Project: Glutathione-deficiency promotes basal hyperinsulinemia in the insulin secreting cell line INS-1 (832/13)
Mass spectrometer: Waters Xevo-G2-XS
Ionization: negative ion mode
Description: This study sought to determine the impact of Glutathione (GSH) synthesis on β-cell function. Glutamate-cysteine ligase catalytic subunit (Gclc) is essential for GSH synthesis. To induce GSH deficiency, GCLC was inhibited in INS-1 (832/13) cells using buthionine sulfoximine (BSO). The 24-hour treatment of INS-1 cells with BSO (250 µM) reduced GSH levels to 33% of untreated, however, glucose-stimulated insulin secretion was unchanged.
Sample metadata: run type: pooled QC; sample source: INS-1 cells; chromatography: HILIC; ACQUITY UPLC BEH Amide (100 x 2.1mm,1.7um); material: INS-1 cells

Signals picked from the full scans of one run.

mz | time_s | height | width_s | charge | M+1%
339.200 | 583 | 4.5e5 | 9 | 1 | 16
311.169 | 583 | 1.1e5 | 11 | 1 | 15
325.183 | 583 | 7.3e5 | 9 | 1 | 15
94.980 | 604 | 4.6e5 | 25 | - | -
76.969 | 605 | 2.0e5 | 23 | - | -
119.015 | 605 | 1.0e5 | 29 | 1 | 6
172.958 | 607 | 1.4e5 | 15 | - | -
283.266 | 610 | 1.2e5 | 3 | 1 | 16
283.263 | 612 | 1.3e5 | 2 | - | -
283.266 | 644 | 1.1e5 | 3 | - | -
283.263 | 654 | 1.2e5 | 21 | - | -
283.263 | 664 | 1.2e5 | 5 | - | -
283.263 | 670 | 1.2e5 | 8 | - | -
283.263 | 685 | 1.3e5 | 10 | - | -
283.263 | 703 | 1.3e5 | 15 | - | -
283.263 | 711 | 1.3e5 | 5 | - | -
